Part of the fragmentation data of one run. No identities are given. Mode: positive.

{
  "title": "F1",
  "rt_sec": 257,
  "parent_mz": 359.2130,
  "msms": [[359.2119,100],[299.1635,53],[319.2292,29],[357.2125,20],[341.1977,19],[300.1632,16],[302.2108,15],[301.2114,14],[241.1384,14],[304.2328,14],[323.2075,13],[342.2263,12],[157.1190,12],[314.0920,11],[157.0966,10],[349.0621,10],[203.1756,10],[287.1945,10],[83.0194,10],[273.2202,9],[318.1700,9],[317.1689,9],[268.2036,8],[317.8812,7],[340.1892,6],[357.2498,6],[315.0918,5],[261.1828,3],[302.2821,3]]
}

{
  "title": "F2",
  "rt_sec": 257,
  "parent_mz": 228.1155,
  "msms": [[113.9617,100],[121.0976,54],[215.0432,52],[187.1033,45],[221.0280,44]]
}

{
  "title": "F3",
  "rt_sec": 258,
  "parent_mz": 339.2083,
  "msms": [[299.1590,100],[277.1754,27],[300.1689,20],[305.1737,18],[278.1772,11],[337.2901,10],[293.1556,9],[151.0365,9],[277.2362,8],[257.1960,8],[298.1240,7],[319.2158,7],[227.1773,7],[279.1806,7],[299.1190,6],[305.2104,6],[318.2082,6],[216.1448,6],[321.2033,6],[317.1703,5],[337.1947,5],[196.0797,5]]
}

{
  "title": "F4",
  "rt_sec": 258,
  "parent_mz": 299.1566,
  "msms": [[299.1596,100],[297.1792,22],[283.1674,19],[121.0971,15],[255.2079,14],[173.1311,11],[282.3067,9],[200.1138,8],[129.0529,8],[235.1277,8],[237.1604,8],[229.1100,8],[145.0967,7],[297.1325,6],[275.2553,6],[281.1558,6],[149.1305,5],[297.2300,5],[253.2360,5],[239.9028,5],[257.1140,5],[258.8924,5],[205.1527,5],[209.1306,5],[237.1322,5],[251.1646,4],[171.1078,4],[253.1977,4],[253.9089,3],[253.3101,1]]
}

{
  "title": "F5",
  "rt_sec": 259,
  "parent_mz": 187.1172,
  "msms": [[187.1204,100],[133.0519,15],[171.1348,15],[145.1146,5]]
}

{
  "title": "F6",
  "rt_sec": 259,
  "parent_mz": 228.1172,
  "msms": [[228.1212,100],[187.1197,17],[119.0904,10],[131.9700,10],[150.1364,9],[188.1253,8],[189.1259,5],[107.0833,4],[175.1460,3],[207.0919,2]]
}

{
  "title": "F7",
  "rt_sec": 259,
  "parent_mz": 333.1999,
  "msms": [[333.2033,100],[315.1935,48],[316.1954,23],[275.1608,15],[269.1940,14],[241.1609,14],[317.2260,13],[287.1959,13],[194.1322,13],[297.1837,12],[215.1462,11],[135.0798,10],[107.0906,9],[331.1974,9],[255.2132,9],[289.2153,9],[298.1931,9],[185.0983,8],[251.1721,8],[259.1383,8],[273.1001,8],[224.9757,8],[289.1598,8],[211.1460,7],[314.1315,7],[304.2012,7],[257.0993,7],[199.1478,7],[189.0914,7],[253.1947,7],[291.1767,7],[313.9840,7],[233.1111,7],[249.1424,7],[201.1636,6],[223.1385,6]]
}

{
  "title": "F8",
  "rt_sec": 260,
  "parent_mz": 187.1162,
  "msms": [[187.1182,100],[170.1205,14],[127.0986,13],[163.1007,11],[113.0569,11],[168.0962,10],[163.9615,9],[169.1225,8],[164.1168,7]]
}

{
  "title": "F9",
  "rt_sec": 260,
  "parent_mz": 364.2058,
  "msms": [[316.1970,100],[255.1731,93],[364.2113,65],[162.1031,63],[195.1133,58],[333.1972,50],[334.2116,49],[317.2090,46],[229.8302,38],[201.1612,37],[191.1365,35],[347.2628,35],[268.1711,33],[362.1875,31],[202.1193,30],[163.1429,29],[321.8802,29],[292.1628,29],[349.2054,29],[228.1208,29],[302.1737,27],[305.2597,27],[159.1176,25],[321.0998,24],[342.1588,24],[283.1691,24],[311.2079,24],[180.1171,23],[273.1349,23],[258.1555,23],[215.1456,23],[319.1850,23],[164.0810,22],[301.1785,22],[121.0596,22],[271.1670,22]]
}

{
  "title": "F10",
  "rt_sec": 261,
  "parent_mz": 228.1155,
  "msms": [[228.1165,100],[109.0983,34],[97.0979,23],[125.1291,22],[143.9988,20],[132.8874,16],[115.0760,16],[135.0764,15],[187.1002,9],[188.1225,7]]
}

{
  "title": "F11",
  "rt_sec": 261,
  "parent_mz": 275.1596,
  "msms": [[275.1615,100],[231.1756,22],[109.0634,12],[207.1350,12],[230.1595,12],[205.1200,11],[88.0724,8],[248.1279,8],[159.0813,8],[213.1595,7],[201.1256,7],[191.9371,6],[225.0973,6],[259.1729,6],[160.0646,6],[174.1235,6],[229.1754,5],[234.1863,5],[183.8921,4],[231.8697,4]]
}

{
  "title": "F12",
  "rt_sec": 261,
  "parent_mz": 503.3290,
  "msms": [[503.3360,100],[467.3049,8],[89.0585,8],[237.0769,7],[228.1160,7],[193.0487,6],[421.3274,6],[455.6824,6],[490.0087,6],[319.1677,6],[449.2929,5],[214.1310,5],[134.0862,5],[223.1507,5],[317.1975,5],[239.1425,5],[297.8774,5],[405.7120,5],[237.0417,5],[159.1103,5],[161.1278,5],[100.1091,4],[339.9019,4],[426.2001,4],[145.1003,4],[492.2579,4],[133.0845,4],[209.1473,4],[221.1379,4],[235.1658,4],[245.1894,4],[189.1273,4],[439.3420,4],[307.2053,4],[295.0266,4],[500.3027,4]]
}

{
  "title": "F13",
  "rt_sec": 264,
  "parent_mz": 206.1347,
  "msms": [[206.1371,100],[102.0490,13],[175.1143,11],[82.0622,11],[111.1169,10],[76.0755,10],[189.1275,10],[158.1414,4]]
}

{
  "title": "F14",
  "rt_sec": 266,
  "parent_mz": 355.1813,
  "msms": [[355.1848,100],[353.2283,59],[335.2104,10],[353.1324,8],[177.1003,8],[353.2799,8],[226.0994,7],[271.2075,7],[272.2126,7],[322.1957,6],[318.1685,6],[321.1994,6],[273.1116,6],[303.1918,5],[303.2327,5],[169.0887,5],[199.1451,5],[255.1754,4],[204.9977,4],[273.1892,4],[311.0484,4],[307.2395,3],[295.3054,3],[111.1184,2]]
}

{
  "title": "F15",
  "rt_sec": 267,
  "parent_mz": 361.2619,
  "msms": [[226.2143,100],[297.2536,25],[343.2649,21],[227.2197,18],[359.2246,18],[115.0861,15],[315.1937,9],[265.1843,8],[300.0596,7],[359.1707,7],[119.0328,7],[344.2087,7],[89.0548,6],[225.1104,6],[297.2231,6],[319.0472,6],[344.2530,6],[217.1545,6],[144.0811,6],[318.3180,5],[254.2021,5],[271.2498,5],[317.1805,5],[327.2443,5],[323.2247,5],[343.0533,4],[297.1918,4]]
}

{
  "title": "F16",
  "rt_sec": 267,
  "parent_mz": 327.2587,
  "msms": [[327.2620,100],[309.2102,17],[157.1013,16],[200.1458,13],[155.0734,11],[293.2169,11],[285.2798,11],[191.0508,10],[242.0547,10],[191.1008,10],[225.1539,9],[133.0963,9],[315.0305,9],[325.2348,9],[293.1747,9],[324.9172,7],[104.9889,6],[203.0291,6],[311.1589,5],[281.1428,5],[265.1530,5]]
}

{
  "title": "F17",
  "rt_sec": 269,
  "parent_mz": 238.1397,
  "msms": [[238.1421,100],[178.1196,93],[179.1227,8],[168.0913,5]]
}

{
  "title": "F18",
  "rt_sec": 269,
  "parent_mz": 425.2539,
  "msms": [[101.0560,100],[270.2338,99],[409.2737,97],[226.2148,84],[396.1408,83],[103.0801,76],[379.1828,67],[383.0478,63],[233.1472,62],[400.8055,60],[345.8572,59],[151.0705,57],[161.1129,57],[239.0841,54],[410.2806,53],[241.1396,52],[423.3159,51],[371.2207,50],[348.0441,47],[356.1081,47],[133.0808,46],[225.0821,45],[378.2388,44],[107.0806,42],[253.1115,40],[344.3611,39],[418.7035,39],[369.1192,37],[391.0998,37],[258.1672,36],[331.1979,35],[207.0602,35],[385.0656,35],[252.1458,31],[349.2034,31],[271.2177,30]]
}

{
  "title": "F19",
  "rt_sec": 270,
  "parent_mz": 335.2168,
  "msms": [[271.2040,100],[335.2198,93],[317.2121,46],[307.2263,33],[261.2185,32],[289.2160,31],[243.2045,21],[290.2156,18],[272.2152,17],[159.1139,16],[229.1553,16],[333.2059,15],[197.1299,15],[181.1266,13],[109.0999,12],[133.0987,11],[317.1710,11],[245.1856,10],[299.1941,10],[273.1236,9],[161.0974,9],[161.1278,8],[160.1175,8],[223.1262,8],[315.2363,8],[243.2420,8],[262.2258,8],[137.0874,8],[203.1806,8],[301.2211,8],[277.1811,7],[319.1960,7],[253.1897,7],[209.1536,7],[246.1591,7],[95.0855,6]]
}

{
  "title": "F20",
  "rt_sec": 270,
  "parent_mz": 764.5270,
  "msms": [[764.5332,100],[226.2101,46],[422.2471,28],[463.2447,25],[354.2411,24],[287.2697,23],[369.2682,23],[428.1086,21],[261.1235,19],[367.1177,19],[129.0884,17],[704.3288,17],[221.1383,17],[426.2548,17],[262.1084,16],[300.1642,16],[201.0548,16],[238.0836,16],[341.1309,16],[491.0799,16],[244.1556,16],[277.1951,15],[161.1124,15],[400.7074,15],[191.1401,15],[410.1008,15],[133.0836,14],[240.1251,14],[589.2857,14],[147.0938,14],[410.1910,14],[514.3127,14],[728.4252,14],[297.1866,14],[743.7430,13],[548.3013,13]]
}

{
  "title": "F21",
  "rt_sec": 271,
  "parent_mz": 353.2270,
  "msms": [[289.2144,100],[335.2216,91],[307.2256,46],[261.2238,37],[290.2222,32],[243.2099,30],[336.2247,21],[173.1310,21],[271.2039,13],[353.2285,10],[159.1122,10],[233.1311,10],[299.2079,9],[293.1668,9],[244.2097,9],[308.2322,8],[161.1298,8],[201.1670,8],[175.1462,7],[351.2867,7],[159.0563,6],[241.1924,6],[290.1870,6],[337.2173,6],[295.1299,6],[135.1120,6],[179.1407,6],[269.1885,5],[159.1335,5],[189.0891,5],[153.1225,5],[191.1385,5],[319.1943,5],[137.1027,5],[174.1306,5],[273.2140,5]]
}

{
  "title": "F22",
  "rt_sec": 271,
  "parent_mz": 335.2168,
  "msms": [[335.2158,100],[243.2110,42],[271.2059,39],[159.1140,28],[289.2141,28],[261.2214,27],[307.2321,27],[333.2034,26],[287.2079,18],[253.1979,15],[186.1443,15],[161.1269,14],[173.1298,14],[317.2100,13],[245.1918,12],[179.1046,12],[135.0466,11],[204.1443,10],[289.1788,10],[269.1908,10],[290.2209,10],[301.1723,10],[270.1928,9],[244.2096,9],[145.0959,9],[187.1424,9],[175.0620,8],[153.0861,8],[169.1024,8],[209.1318,8],[193.1257,8],[261.2495,8],[109.0995,7],[175.1067,7],[205.1615,7],[105.0683,7]]
}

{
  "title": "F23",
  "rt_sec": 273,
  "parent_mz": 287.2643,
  "msms": [[226.2144,100],[287.2671,82],[227.2174,16],[270.2420,15]]
}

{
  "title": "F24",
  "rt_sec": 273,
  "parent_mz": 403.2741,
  "msms": [[226.2138,100],[270.2400,36],[227.2139,19],[403.2758,15],[270.2966,7],[165.1314,6],[118.0842,5],[269.1908,5],[272.2626,5],[285.2346,5],[271.2434,4],[191.1266,4],[228.2233,4],[277.2360,4],[284.2194,4]]
}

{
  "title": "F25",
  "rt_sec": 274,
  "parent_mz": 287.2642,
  "msms": [[287.2671,100],[226.2141,90],[227.2191,18],[270.2360,9],[228.1231,5],[285.2903,4],[261.2149,4],[187.2164,4],[153.0612,4],[201.1244,4]]
}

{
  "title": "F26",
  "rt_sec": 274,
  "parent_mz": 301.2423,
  "msms": [[226.2139,100],[227.2186,27],[284.2595,9],[266.2434,7],[248.2345,6],[284.2248,5],[175.1084,5],[175.0685,5],[169.1126,4],[227.1032,4],[235.2039,4],[237.1644,4]]
}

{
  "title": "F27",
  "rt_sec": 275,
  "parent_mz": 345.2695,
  "msms": [[226.2141,100],[345.2728,100],[227.2160,15]]
}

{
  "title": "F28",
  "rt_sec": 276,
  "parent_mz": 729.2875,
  "msms": [[729.2943,100],[375.2128,26],[193.0487,17],[376.2093,16],[389.2369,13],[513.1854,12],[397.1918,11],[557.2253,11],[113.0563,10],[584.2616,10],[145.0971,10],[421.1178,9],[395.2425,9],[535.1978,9],[711.2769,9],[719.9311,9],[417.2067,8],[392.2284,8],[416.8997,8],[133.0849,8],[436.2495,8],[251.0898,8],[461.2608,8],[581.3188,8],[654.4234,8],[215.1325,8],[219.0618,8],[367.1264,8],[525.4493,8],[240.2329,8],[171.1094,8],[268.1519,8],[373.1996,7],[427.2292,7],[347.1435,7],[639.6328,7]]
}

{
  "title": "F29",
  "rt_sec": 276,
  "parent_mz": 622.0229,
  "msms": [[622.0260,100],[133.0883,20],[564.1209,13],[331.9490,12],[177.1052,11],[612.8702,11],[367.1975,9],[389.1830,9],[305.1667,9],[385.8681,9],[446.2689,9],[540.0286,9],[391.0509,9],[89.0573,9],[281.0975,9],[434.9869,8],[487.2845,8],[573.3450,8],[137.0394,8],[117.0865,8],[391.9830,8],[358.2132,8],[375.2144,8],[541.0454,8],[237.0728,8],[619.3654,8],[214.9307,7],[267.1545,7],[429.1076,7],[349.1801,7],[413.9705,7],[620.4393,7],[178.1157,7],[329.9504,7],[335.2298,7],[585.8177,6]]
}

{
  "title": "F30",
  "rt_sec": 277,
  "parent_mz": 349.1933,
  "msms": [[333.2052,100],[259.2032,18],[285.1824,18],[349.1935,14],[173.1362,13],[347.2747,13],[287.1971,12],[213.1280,10],[185.1325,9],[199.1441,7],[189.1628,7],[331.1944,7],[141.0937,6],[227.2177,6],[181.1190,6],[225.1074,6],[231.1412,6],[315.1958,6],[303.1881,6],[181.0855,6],[314.2622,6],[182.1030,5],[199.1225,5],[226.1696,5],[183.1168,5],[219.1338,5],[263.1593,5],[228.1887,5],[231.1085,5],[137.1082,5],[187.1423,5],[305.2139,5],[245.2262,5],[289.2219,5],[206.1423,5],[208.1190,4]]
}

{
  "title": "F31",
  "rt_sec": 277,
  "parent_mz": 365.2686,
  "msms": [[307.2667,100],[262.2137,90],[137.0962,82],[149.0938,75],[179.0998,63],[345.1810,58],[139.1148,55],[347.1787,53],[291.1936,53],[308.2693,52],[112.0835,50],[187.1175,48],[161.0986,48],[126.0518,44],[291.2369,41],[309.0838,41],[240.2293,41],[189.0888,40],[318.1931,39],[111.0403,37],[141.0898,36],[255.1683,36],[245.1520,35],[157.1190,35],[241.2309,32],[303.2059,32],[301.1768,31],[294.0830,31],[315.1945,30],[317.1654,30],[219.0974,30],[307.3002,29],[321.2848,28],[295.2217,27],[301.1305,27],[232.1140,26]]
}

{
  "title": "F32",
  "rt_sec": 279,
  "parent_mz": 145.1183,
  "msms": [[145.1200,100],[89.0588,14],[103.0719,13],[104.0058,12],[121.9675,11],[101.0608,10],[122.0187,4]]
}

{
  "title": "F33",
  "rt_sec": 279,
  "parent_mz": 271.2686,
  "msms": [[271.2717,100],[240.2298,57],[241.2317,7],[254.2427,4],[269.2584,4],[240.2636,3],[149.1326,3],[183.1714,2],[225.2250,2],[255.2309,2],[155.1078,2]]
}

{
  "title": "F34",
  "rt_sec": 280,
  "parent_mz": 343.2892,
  "msms": [[240.2299,100],[343.2915,34],[226.2170,25],[241.2317,20]]
}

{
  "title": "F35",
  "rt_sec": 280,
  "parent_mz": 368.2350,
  "msms": [[167.1058,100],[333.2036,88],[351.2098,55],[287.1951,54],[107.0854,46],[350.2112,42],[321.2032,37],[334.2123,29],[257.1853,25],[352.2213,25],[267.1687,24],[274.1936,23],[288.2026,22],[349.2530,22],[339.7166,20],[161.0926,20],[201.1591,20],[173.1275,19],[182.1119,18],[149.0883,18],[99.0767,18],[223.0986,18],[259.2042,18],[325.2151,18],[121.1003,17],[171.2038,17],[257.1581,17],[115.0509,17],[289.2227,17],[303.1942,17],[241.1914,17],[185.1271,16],[308.1266,16],[165.9377,16],[276.2009,16],[215.1448,16]]
}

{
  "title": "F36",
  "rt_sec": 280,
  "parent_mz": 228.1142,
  "msms": [[228.1172,100],[163.0852,25],[99.0838,21],[109.0987,20],[80.9467,18],[123.0477,18],[183.1018,15],[113.9635,13],[170.0291,13],[95.0835,3]]
}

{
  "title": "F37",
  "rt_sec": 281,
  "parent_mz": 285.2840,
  "msms": [[285.2864,100],[240.2283,60],[241.2285,5],[226.2174,4],[264.1652,3],[129.0506,3],[241.1958,3],[261.8323,3],[141.0826,3]]
}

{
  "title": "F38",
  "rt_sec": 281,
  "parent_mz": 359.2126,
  "msms": [[359.2155,100],[357.2015,41],[115.0853,27],[226.2166,21],[287.2660,10],[341.2137,10],[155.0671,8],[148.1093,7],[297.2155,7],[244.1413,6],[99.9868,6],[227.2226,6],[319.1424,6],[295.2092,6],[221.1414,6],[341.1823,6],[159.0774,5],[316.8906,5],[293.2103,5],[160.0578,5],[315.2785,5],[270.2351,5],[141.0663,4],[159.1147,4],[342.1158,4],[298.2305,4],[325.1706,4],[301.1387,4],[116.0860,3]]
}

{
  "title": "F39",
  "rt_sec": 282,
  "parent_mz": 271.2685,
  "msms": [[254.2084,100],[271.2701,65],[240.2302,58],[195.1109,37],[255.2061,36],[159.1142,25],[252.2293,22],[119.0795,20],[255.1164,20],[184.0643,20],[241.2305,17],[269.2579,15],[242.9155,8],[215.1504,7]]
}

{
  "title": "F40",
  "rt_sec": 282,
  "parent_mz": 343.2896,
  "msms": [[240.2285,100],[226.2161,94],[263.1910,17],[328.1829,15],[229.1200,15],[296.1225,11],[121.0966,11],[163.0759,11],[235.1992,10],[309.2039,9],[227.2152,9],[183.1687,8],[341.1588,8],[301.1738,8],[308.1352,8],[341.2326,8],[297.1711,8],[301.2090,8],[231.0964,8],[241.2292,8],[281.2100,7],[302.1982,7],[325.1645,5],[226.9936,5]]
}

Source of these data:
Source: Homo sapiens
Mass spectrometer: maXis
Preparation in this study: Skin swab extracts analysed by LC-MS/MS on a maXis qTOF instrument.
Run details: material: skin swab extract
Dataset: skin swabs
